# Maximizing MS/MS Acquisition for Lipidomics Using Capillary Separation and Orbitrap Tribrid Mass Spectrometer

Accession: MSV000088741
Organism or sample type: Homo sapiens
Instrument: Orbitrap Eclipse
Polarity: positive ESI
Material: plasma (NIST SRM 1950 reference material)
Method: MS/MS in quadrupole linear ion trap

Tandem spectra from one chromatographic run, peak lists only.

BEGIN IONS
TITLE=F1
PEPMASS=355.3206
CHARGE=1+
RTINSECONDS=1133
56.9880 100
71.0350 51
73.0321 49
81.1011 50
83.0780 32
85.0500 32
91.1281 51
95.0660 69
109.0820 48
284.9500 80
END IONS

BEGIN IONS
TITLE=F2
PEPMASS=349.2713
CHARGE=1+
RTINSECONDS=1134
56.9811 84
81.0311 50
83.1201 52
95.0041 74
123.0780 47
147.1001 73
149.0540 66
289.2750 100
293.2170 64
331.1320 55
END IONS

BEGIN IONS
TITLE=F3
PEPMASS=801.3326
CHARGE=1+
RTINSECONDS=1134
81.1131 10
86.0950 20
148.9551 10
184.0511 100
267.2770 44
310.1120 16
368.3221 17
697.9060 10
698.3630 13
699.2180 74
END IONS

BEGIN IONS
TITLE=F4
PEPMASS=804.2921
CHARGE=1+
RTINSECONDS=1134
95.0620 18
154.0291 19
183.1620 29
184.0910 34
282.3170 18
308.2440 41
310.3120 22
413.2580 100
414.2310 83
621.5440 35
END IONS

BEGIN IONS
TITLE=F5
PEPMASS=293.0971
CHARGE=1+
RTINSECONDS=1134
56.9271 25
68.9911 48
81.0571 19
83.0380 21
95.1131 26
97.0650 26
101.0201 40
122.9881 100
139.0560 20
149.0141 31
END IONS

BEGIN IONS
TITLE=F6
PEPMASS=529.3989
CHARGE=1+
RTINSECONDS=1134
59.9560 1
104.1180 74
184.0891 100
258.0790 2
346.4130 3
452.3401 1
473.3290 1
511.4450 20
END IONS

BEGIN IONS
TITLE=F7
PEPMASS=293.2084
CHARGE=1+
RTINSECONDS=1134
56.9691 29
69.0240 41
71.0180 19
83.0510 22
95.0441 21
101.0630 45
123.0620 100
139.1261 18
149.0130 19
153.0921 18
END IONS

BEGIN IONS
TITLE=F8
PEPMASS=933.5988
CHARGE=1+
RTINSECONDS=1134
184.9821 16
311.0100 19
325.0100 23
337.1320 20
338.2440 18
339.1380 100
367.0460 16
393.0580 31
395.2260 52
651.3810 29
END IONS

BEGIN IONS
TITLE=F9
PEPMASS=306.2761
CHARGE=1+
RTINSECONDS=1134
56.9150 14
69.0190 11
80.9690 9
88.0070 7
95.0581 10
99.0791 35
112.9721 9
121.1230 7
288.1930 12
306.2750 100
END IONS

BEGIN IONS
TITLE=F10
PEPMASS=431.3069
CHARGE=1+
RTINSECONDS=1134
91.0641 3
119.0880 3
123.0840 2
133.0250 6
135.0490 3
319.1790 10
345.0361 3
361.0580 4
375.2690 100
413.3500 5
END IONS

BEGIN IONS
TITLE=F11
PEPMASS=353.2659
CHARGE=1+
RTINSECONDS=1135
56.9761 57
83.0650 55
86.9780 48
97.0150 43
174.9400 42
241.0900 65
242.1140 85
297.2480 95
298.2390 100
336.2180 56
END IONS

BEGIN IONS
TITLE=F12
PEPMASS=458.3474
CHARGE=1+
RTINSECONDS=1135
109.0530 20
127.1220 100
153.0941 23
159.0220 30
181.0611 49
199.1060 30
203.0750 51
308.3520 19
381.2740 26
402.2690 40
END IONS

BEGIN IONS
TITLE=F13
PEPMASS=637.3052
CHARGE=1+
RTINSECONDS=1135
183.9970 8
337.1130 9
338.0710 5
392.9521 10
394.1920 7
525.2111 8
526.2090 39
581.2850 13
581.8600 6
582.3260 100
END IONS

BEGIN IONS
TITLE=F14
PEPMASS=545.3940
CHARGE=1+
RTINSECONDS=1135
85.9980 10
89.0820 3
133.0390 4
147.0220 9
184.0291 19
341.3420 9
409.2690 3
458.2880 4
487.3090 100
528.3591 5
END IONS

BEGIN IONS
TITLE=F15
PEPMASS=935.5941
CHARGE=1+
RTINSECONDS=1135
313.0380 21
327.1910 100
339.1730 77
340.1960 22
341.1260 68
367.0810 19
369.1390 26
395.1111 41
397.1830 44
653.3281 23
END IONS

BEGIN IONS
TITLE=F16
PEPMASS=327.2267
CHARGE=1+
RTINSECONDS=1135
56.9801 14
67.0661 10
72.9290 7
85.0380 12
95.0571 9
98.9181 16
153.0990 7
221.0890 80
225.1400 29
239.0251 100
END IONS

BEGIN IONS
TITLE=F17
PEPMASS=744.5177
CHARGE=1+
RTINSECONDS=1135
68.9641 15
71.0440 7
83.0411 19
97.1330 20
111.1480 7
184.0590 74
240.2231 25
266.2090 19
490.0920 100
534.0110 34
END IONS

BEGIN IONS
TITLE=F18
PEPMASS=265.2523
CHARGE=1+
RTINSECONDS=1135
57.0051 94
58.9200 73
68.9940 90
81.0061 71
83.0070 100
95.0550 86
96.0790 69
109.0730 75
136.0970 82
248.1220 97
END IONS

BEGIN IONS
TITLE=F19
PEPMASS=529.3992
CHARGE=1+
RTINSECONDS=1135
88.0681 5
104.1031 75
184.0450 100
184.9920 25
369.1901 6
383.3350 6
418.2820 6
471.2581 6
474.2950 4
512.4620 20
END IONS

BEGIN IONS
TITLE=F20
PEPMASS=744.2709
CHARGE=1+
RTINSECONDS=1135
69.0411 19
74.0201 7
83.0210 18
97.0880 18
111.0870 8
184.0491 42
240.2531 24
490.0680 100
534.0021 35
700.2470 6
END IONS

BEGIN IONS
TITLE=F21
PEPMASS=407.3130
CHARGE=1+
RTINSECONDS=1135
56.9501 27
69.0450 7
97.1091 8
109.0640 7
164.9971 10
239.0921 17
295.1320 62
351.2891 100
361.2820 22
389.2870 13
END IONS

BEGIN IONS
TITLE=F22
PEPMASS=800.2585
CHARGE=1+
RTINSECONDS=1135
71.0720 17
149.0441 86
149.9760 36
150.9820 9
166.9700 23
167.9910 8
557.0020 9
612.0630 8
698.1930 100
782.3420 8
END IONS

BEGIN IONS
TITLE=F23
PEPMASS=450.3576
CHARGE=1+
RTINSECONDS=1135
56.9821 4
58.9220 8
59.9190 100
71.0970 6
85.0700 2
123.0740 2
141.1450 7
148.9660 19
166.9581 3
432.3021 4
END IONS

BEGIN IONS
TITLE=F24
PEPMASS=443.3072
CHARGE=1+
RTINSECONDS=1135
56.9341 7
71.0841 12
121.1301 6
139.1440 16
149.0400 2
185.1351 29
203.1290 100
315.1560 2
387.2831 4
388.2740 28
END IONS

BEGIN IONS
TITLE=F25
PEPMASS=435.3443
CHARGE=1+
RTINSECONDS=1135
56.9161 11
71.0331 21
80.9390 28
94.0181 11
123.0870 7
148.9140 100
166.9041 23
206.1761 7
249.1340 8
278.2000 28
END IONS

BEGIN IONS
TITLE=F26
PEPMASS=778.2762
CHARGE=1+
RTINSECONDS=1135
69.0391 50
81.1010 91
82.0570 38
83.0421 47
95.0640 100
180.0811 42
489.9730 79
491.0930 82
596.5120 39
719.5260 68
END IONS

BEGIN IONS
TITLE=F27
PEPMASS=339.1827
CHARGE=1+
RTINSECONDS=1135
56.9301 25
83.0831 19
171.0031 29
174.9740 39
181.0211 20
184.9751 52
188.9491 57
199.0040 29
283.1590 100
321.2450 25
END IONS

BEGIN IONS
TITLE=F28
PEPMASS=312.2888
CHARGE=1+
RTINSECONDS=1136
57.0140 90
72.9890 25
221.1010 41
222.0331 70
224.9020 27
226.0590 24
239.0680 42
239.9830 100
249.1940 47
267.2180 30
END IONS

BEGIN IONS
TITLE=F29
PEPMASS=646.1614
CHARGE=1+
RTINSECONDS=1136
69.0301 25
73.9560 8
83.0321 14
125.0171 6
142.0681 14
168.0930 16
184.0041 8
490.0310 100
533.9410 28
602.2950 4
END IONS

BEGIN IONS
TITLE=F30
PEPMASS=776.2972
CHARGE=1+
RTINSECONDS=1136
94.9500 5
140.0450 6
168.0971 5
183.9921 16
196.0851 5
252.1561 7
254.2510 5
280.2910 100
468.8880 7
510.8820 7
END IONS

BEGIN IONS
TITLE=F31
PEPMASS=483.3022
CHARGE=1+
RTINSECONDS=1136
71.0830 1
95.0680 1
97.0881 1
125.0860 2
342.2070 2
371.2080 13
423.2380 1
427.2231 100
427.9430 2
447.3701 1
END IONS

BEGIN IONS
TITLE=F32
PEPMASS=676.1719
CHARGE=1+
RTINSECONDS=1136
66.9590 32
81.0380 89
137.0780 42
180.0350 63
183.9960 34
198.0941 100
425.7320 31
440.7210 18
467.7560 17
552.0220 35
END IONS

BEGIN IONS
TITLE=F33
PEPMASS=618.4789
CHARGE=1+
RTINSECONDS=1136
103.9930 13
212.9961 10
252.0700 14
335.2850 11
336.2740 71
337.2910 94
338.2080 96
339.2000 97
340.2440 100
600.5930 13
END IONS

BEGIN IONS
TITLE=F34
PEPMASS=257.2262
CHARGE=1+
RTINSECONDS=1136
54.9860 39
57.0881 37
66.9481 34
69.0460 66
81.0701 52
83.0461 52
95.0330 100
97.0960 48
109.1030 32
121.1550 34
END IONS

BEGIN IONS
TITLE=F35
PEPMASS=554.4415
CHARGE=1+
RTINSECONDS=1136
82.9891 22
98.0350 9
123.0841 37
198.0791 22
297.3030 10
298.2010 23
337.3410 15
354.3791 100
413.2541 23
436.4060 58
END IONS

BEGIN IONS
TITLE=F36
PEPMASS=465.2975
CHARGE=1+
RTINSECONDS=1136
57.0631 2
70.9570 1
74.0591 100
75.0421 18
148.9740 7
150.0470 3
166.9590 2
353.1040 2
409.2550 3
447.3290 3
END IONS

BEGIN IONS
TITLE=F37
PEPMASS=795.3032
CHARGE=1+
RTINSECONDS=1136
80.9520 30
104.1040 28
123.0160 33
184.1131 100
185.1860 21
317.2020 33
405.2710 39
413.3581 37
702.2961 23
777.5710 26
END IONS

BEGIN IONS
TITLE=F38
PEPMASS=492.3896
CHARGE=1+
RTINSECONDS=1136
56.9800 2
59.9890 5
85.1021 16
86.1140 4
103.1350 100
141.0170 3
148.9570 2
158.9440 2
268.9490 3
475.5450 2
END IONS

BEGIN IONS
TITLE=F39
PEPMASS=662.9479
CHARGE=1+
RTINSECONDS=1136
168.0970 72
385.6990 31
428.9480 29
455.8380 99
470.6750 57
497.8580 100
512.6960 70
513.1690 39
539.9680 56
621.8231 40
END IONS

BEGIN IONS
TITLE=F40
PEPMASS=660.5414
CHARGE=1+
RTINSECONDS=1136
85.1020 4
184.0841 6
270.2971 100
270.8201 4
277.1750 9
295.1641 8
313.2390 24
351.1230 8
387.2080 8
494.6841 4
END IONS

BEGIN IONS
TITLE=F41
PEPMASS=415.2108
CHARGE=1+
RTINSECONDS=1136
91.1001 2
118.8420 4
119.1510 100
135.0660 2
189.0870 2
190.0311 2
191.0491 2
301.2030 2
302.1690 12
303.1161 20
END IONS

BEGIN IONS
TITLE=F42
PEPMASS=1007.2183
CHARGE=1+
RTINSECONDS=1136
356.7931 68
384.7751 100
399.7220 36
426.7840 69
468.9171 70
483.8600 33
510.9110 77
525.9520 49
552.9530 84
623.0690 42
END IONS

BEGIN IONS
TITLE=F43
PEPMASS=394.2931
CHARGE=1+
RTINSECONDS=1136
56.9720 19
57.9761 8
72.0691 13
148.9901 68
150.0181 86
151.0070 100
151.9671 38
166.9810 4
167.9620 7
168.9660 11
END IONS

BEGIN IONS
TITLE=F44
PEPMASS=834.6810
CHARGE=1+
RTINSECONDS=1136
86.1050 16
149.0150 9
184.0570 100
203.1771 24
356.7970 31
371.6890 10
384.7510 45
426.9611 10
441.8280 10
483.7940 9
END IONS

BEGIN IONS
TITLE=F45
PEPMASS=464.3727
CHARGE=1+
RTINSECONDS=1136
56.9501 1
74.0401 100
75.0301 20
149.0551 4
150.0080 2
166.9660 2
353.1540 2
409.2640 4
447.3831 3
END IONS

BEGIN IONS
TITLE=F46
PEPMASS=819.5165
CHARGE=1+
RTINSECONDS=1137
71.0000 13
81.0280 13
95.1151 13
109.1321 18
113.0270 12
184.1100 100
240.2051 13
324.1970 15
429.2330 83
636.5190 21
END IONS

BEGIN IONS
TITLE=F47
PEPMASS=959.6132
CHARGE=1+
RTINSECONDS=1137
184.9980 27
188.9710 19
198.9890 24
310.9740 21
324.9440 22
337.0911 24
338.1330 17
339.1690 100
393.0270 29
395.0990 59
END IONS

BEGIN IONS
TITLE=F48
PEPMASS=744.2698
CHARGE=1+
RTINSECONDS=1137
68.9530 12
97.0870 12
184.0161 100
185.0490 20
241.1810 22
463.2750 14
489.9120 46
490.2921 15
491.0221 57
534.0600 10
END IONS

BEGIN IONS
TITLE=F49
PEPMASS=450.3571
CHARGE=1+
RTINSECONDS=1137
56.9600 7
59.0320 9
59.9821 100
60.9820 17
70.9880 5
81.1011 4
95.0751 6
149.0110 15
395.3021 12
433.3400 12
END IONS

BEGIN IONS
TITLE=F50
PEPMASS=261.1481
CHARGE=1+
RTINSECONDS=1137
54.9770 29
57.0340 46
99.0370 58
121.0930 49
149.0840 89
150.0050 100
159.8081 36
186.1450 26
216.1660 43
244.1151 31
END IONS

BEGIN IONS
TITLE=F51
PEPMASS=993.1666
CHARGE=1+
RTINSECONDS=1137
149.0450 72
356.6541 30
384.7020 44
412.8040 47
426.7700 38
454.8460 43
496.8710 54
511.7700 40
538.9901 69
620.8460 100
END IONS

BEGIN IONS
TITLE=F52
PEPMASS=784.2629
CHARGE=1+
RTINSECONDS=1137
68.9941 7
81.1111 6
86.0840 6
111.0110 8
184.1030 100
266.1991 6
267.2570 15
292.2640 25
306.2300 21
310.2990 14
END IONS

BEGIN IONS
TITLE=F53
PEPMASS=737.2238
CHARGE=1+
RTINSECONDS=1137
68.9211 17
86.1080 100
104.1390 12
184.0721 18
521.6741 11
546.0580 14
613.4031 15
677.5750 35
719.2860 10
719.6070 14
END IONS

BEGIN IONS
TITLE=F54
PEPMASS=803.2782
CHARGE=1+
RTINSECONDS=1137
171.1461 4
189.1501 4
301.3040 39
412.6990 1
413.1050 100
END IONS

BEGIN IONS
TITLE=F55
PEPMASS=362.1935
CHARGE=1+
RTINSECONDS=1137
212.1620 3
250.0671 3
305.1650 4
305.9850 10
306.3800 12
316.2061 4
321.1740 10
334.2111 6
339.2240 5
362.1981 100
END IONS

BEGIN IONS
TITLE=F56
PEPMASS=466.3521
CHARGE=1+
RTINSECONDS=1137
57.9680 2
74.0341 100
76.0770 15
80.9850 2
148.9880 5
294.2921 4
392.4571 2
409.9180 2
410.2500 5
448.3271 5
END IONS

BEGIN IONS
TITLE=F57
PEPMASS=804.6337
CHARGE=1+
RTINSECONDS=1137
171.1541 2
189.1391 2
301.2760 13
302.2820 7
413.3690 94
414.1770 100
END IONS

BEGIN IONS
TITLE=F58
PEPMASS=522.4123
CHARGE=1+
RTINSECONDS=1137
86.0880 7
104.0481 73
132.1431 7
183.7751 5
184.1010 100
224.0401 5
299.0941 4
299.9940 6
311.3400 4
504.4020 16
END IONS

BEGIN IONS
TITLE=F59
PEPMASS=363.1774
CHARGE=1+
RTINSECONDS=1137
57.0070 45
81.0281 19
95.1250 12
123.1320 17
148.9890 77
195.0330 11
202.0540 13
251.0390 100
307.0440 70
345.1430 11
END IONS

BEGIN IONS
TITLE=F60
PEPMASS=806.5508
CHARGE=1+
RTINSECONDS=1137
170.9860 1
184.1270 9
301.1840 8
302.1241 8
303.1350 5
304.1530 1
413.3150 44
414.3440 100
415.2850 98
416.2921 44
END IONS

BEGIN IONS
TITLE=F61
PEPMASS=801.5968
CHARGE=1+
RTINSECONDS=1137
70.9970 18
148.9790 100
150.0240 47
151.0051 22
151.9541 11
167.0290 31
168.1510 18
169.0011 12
184.0830 38
368.3390 7
END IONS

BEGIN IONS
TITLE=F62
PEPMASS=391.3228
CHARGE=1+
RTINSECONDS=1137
63.9260 1
70.9460 4
72.0800 47
79.9260 3
147.9270 11
150.8591 1
166.0310 2
167.1340 100
279.1220 1
END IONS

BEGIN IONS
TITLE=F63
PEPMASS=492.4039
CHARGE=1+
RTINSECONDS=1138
60.0640 5
85.0301 6
85.9950 5
103.1350 100
104.1011 42
148.8401 4
184.1021 17
269.9211 6
453.2340 6
476.3300 5
END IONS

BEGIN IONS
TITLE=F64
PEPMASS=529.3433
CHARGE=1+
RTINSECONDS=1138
86.0861 3
104.0810 34
184.0551 48
305.1520 3
346.3971 2
361.2320 20
417.2630 100
455.3051 2
473.3090 49
511.4311 9
END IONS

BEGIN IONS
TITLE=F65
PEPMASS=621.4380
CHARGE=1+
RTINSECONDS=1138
170.9490 26
174.9040 16
184.9521 49
189.0390 45
199.0291 35
203.0370 31
213.0101 18
241.1400 14
337.1981 49
339.1920 100
END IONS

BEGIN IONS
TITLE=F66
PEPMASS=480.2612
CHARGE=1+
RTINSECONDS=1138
89.0510 100
90.0380 30
170.9901 13
185.0480 29
189.0300 27
199.0540 16
203.0531 14
213.0560 9
337.1270 16
339.2141 42
END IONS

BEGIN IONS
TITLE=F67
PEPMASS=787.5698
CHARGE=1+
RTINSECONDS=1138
86.0440 4
173.0670 27
184.0491 48
185.0230 7
285.1830 42
308.2691 5
309.0830 3
396.3340 3
397.3091 100
415.1720 5
END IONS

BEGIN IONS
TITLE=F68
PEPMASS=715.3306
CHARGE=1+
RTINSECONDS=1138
170.9380 21
184.9841 39
189.0270 40
190.9810 17
199.0670 27
203.0080 24
337.1830 40
339.2141 100
340.1210 33
341.1420 36
END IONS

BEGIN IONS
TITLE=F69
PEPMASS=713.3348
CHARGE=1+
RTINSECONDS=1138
170.9820 20
185.0011 53
188.9730 43
199.0201 27
202.9590 25
223.0860 16
297.1660 16
335.2541 17
337.1501 51
339.1581 100
END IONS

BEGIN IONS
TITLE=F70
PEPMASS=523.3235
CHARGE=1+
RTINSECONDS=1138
104.0441 59
133.0441 39
184.0381 98
185.0500 22
223.0441 20
225.0610 34
300.8930 17
365.2191 20
463.3600 100
505.3640 20
END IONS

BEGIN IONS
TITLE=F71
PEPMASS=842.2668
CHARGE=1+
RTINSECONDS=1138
184.0441 66
321.1810 19
571.9540 29
585.0110 25
597.8730 26
684.1740 19
686.1840 36
712.1091 24
726.2750 100
824.2440 25
END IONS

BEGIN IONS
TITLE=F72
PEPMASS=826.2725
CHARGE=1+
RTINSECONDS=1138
184.0820 63
305.3730 100
348.3651 11
411.1750 15
437.0730 12
742.0591 20
752.2320 13
766.3310 11
780.4471 13
808.4930 11
END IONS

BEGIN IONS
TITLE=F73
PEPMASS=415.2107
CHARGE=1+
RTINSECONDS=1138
72.9840 4
91.0000 4
119.0660 100
120.1040 61
202.1130 4
303.2270 7
304.1721 9
345.8160 8
360.1850 5
398.2780 3
END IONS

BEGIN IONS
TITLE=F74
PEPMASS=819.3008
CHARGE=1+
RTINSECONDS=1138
81.0510 45
83.1001 34
95.1120 44
184.1960 77
185.2000 25
222.1180 24
223.0980 25
241.1441 24
327.1700 27
429.2711 100
END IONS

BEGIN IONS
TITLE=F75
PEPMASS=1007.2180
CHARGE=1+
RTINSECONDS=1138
354.7350 89
382.6920 100
424.7961 80
439.9440 22
466.8770 79
481.9240 22
508.8781 74
523.9510 54
550.9390 100
621.0570 53
END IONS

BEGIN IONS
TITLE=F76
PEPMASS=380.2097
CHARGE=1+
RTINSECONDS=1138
170.9550 56
174.9150 57
184.9510 97
189.0690 99
195.0211 43
199.0220 74
202.9881 56
213.0051 23
337.0591 30
339.1981 100
END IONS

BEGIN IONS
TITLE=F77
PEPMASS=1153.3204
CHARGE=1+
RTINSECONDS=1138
289.1430 100
289.8960 2
576.7491 2
577.2090 98
595.2210 46
END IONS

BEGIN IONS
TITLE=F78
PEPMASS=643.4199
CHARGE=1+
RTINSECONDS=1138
183.9371 8
191.0130 8
193.0070 18
206.9510 11
253.0310 8
277.1030 12
313.3840 27
341.3371 8
361.1500 100
584.5630 9
END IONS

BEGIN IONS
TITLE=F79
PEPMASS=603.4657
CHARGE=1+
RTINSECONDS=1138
74.0600 2
321.2390 100
321.8730 2
339.0720 72
339.7090 2
462.2110 2
511.3080 1
567.4451 2
585.4371 3
603.4630 18
END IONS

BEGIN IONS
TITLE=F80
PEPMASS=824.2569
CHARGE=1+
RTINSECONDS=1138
86.0321 9
103.9660 10
124.0860 16
184.0211 100
202.1000 10
283.0891 8
450.0760 7
480.1330 7
542.0520 8
641.6111 13
END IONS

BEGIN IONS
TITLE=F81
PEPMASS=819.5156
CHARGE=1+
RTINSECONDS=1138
82.9440 22
165.0951 20
184.0840 100
411.1340 21
423.1630 30
430.2570 30
431.1210 28
435.1820 25
762.5231 29
777.3521 21
END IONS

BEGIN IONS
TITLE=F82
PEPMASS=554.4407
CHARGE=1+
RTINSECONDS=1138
124.0771 7
298.2750 14
354.3770 44
355.3230 100
414.3011 27
437.4660 7
441.3491 51
443.2191 25
497.3770 14
499.3070 19
END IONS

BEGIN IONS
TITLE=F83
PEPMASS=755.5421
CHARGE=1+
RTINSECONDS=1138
109.9900 5
184.1260 33
340.3501 33
365.2560 37
413.2881 47
473.1141 11
540.2950 6
570.5740 100
571.2211 5
755.5460 38
END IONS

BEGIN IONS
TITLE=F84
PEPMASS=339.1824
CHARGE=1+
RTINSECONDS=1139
56.9560 58
102.0851 51
172.0361 73
175.9281 85
182.0350 66
184.9870 50
185.9530 99
189.9700 97
283.2340 100
284.1411 68
END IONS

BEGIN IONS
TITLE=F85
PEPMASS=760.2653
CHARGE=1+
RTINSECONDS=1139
70.9781 8
81.0100 10
83.0571 9
95.0461 13
109.1350 10
123.1150 7
184.0441 47
239.2350 11
264.2350 10
282.2401 100
END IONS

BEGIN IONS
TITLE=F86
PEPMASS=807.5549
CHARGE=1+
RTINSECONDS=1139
94.9280 9
184.0341 62
413.2840 24
414.3080 67
415.2900 100
416.2900 62
416.7280 9
417.1460 13
624.5590 23
789.2451 18
END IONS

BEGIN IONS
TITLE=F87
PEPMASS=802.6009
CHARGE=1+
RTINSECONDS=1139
71.0391 17
149.0090 34
149.9380 23
168.0630 16
184.0190 100
280.3130 52
288.2040 14
306.2550 78
324.1520 17
328.0390 19
END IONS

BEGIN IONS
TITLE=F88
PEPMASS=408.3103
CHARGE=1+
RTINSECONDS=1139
56.9490 10
71.0510 7
81.0080 5
95.1110 5
122.9900 4
149.0150 9
271.0300 5
297.2740 15
353.2080 100
391.2840 9
END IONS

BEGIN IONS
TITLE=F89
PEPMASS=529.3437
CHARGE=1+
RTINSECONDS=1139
105.0820 4
184.1230 23
185.0251 6
361.1630 10
362.1581 16
417.3060 34
418.2390 100
473.3120 9
474.3070 60
512.4180 5
END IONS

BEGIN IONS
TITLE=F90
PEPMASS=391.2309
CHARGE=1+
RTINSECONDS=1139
71.8910 40
79.8780 2
148.8880 61
166.0410 2
167.1040 100
279.1381 1
END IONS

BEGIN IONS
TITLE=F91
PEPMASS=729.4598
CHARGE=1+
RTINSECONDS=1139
184.0570 25
184.9740 25
189.0780 24
199.0880 17
202.9451 15
223.0041 15
327.1281 24
337.1711 30
339.2390 100
447.3400 13
END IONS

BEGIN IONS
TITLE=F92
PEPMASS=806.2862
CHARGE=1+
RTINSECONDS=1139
81.0961 15
97.0611 14
109.1040 14
184.0491 57
413.2550 45
414.2921 96
415.3181 100
416.3060 42
489.8570 13
788.3171 28
END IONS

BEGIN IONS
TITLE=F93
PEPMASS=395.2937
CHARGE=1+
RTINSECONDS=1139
56.9431 20
71.0011 22
148.9570 31
149.9720 33
150.9830 73
152.0000 39
152.9670 17
231.1630 13
339.3600 39
395.2960 100
END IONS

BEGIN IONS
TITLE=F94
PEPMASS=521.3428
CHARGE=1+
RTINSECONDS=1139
104.0630 38
184.0921 56
185.0910 16
223.0331 92
225.0810 38
281.0480 12
299.0320 100
461.3400 10
465.2031 22
503.3130 19
END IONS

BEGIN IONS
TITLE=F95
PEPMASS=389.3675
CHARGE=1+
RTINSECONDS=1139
56.9570 100
94.9910 43
129.1261 47
147.0420 47
231.1860 70
233.0940 54
284.7840 48
289.2451 57
333.0540 77
371.2881 55
END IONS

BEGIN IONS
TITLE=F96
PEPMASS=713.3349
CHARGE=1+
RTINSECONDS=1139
184.0690 44
185.0091 58
189.0720 69
198.9630 44
202.9930 45
258.3060 100
337.1160 49
338.1780 29
339.2151 99
340.0900 90
END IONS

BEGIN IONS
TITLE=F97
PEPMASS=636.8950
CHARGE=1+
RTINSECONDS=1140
356.8191 11
384.8100 14
400.7520 12
412.7760 17
470.9530 16
484.9760 17
512.7590 18
525.2061 27
538.8370 13
581.2620 100
END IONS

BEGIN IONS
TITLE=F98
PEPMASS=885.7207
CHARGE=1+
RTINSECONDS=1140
133.0690 24
184.0370 23
185.1451 10
203.1790 9
321.2130 100
339.0910 85
411.1050 13
571.3540 9
684.6990 8
885.7141 38
END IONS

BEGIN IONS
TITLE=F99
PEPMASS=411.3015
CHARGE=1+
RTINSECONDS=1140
57.0091 5
81.0471 4
95.0991 4
174.8611 6
243.1330 10
299.1771 27
327.1450 8
355.2271 100
369.1170 4
393.2210 4
END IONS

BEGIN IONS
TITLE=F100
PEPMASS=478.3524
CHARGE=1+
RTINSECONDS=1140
88.0471 100
89.0930 37
90.0731 20
170.9540 11
185.0260 30
188.9500 25
199.0300 17
203.0080 14
337.1650 27
339.1860 49
END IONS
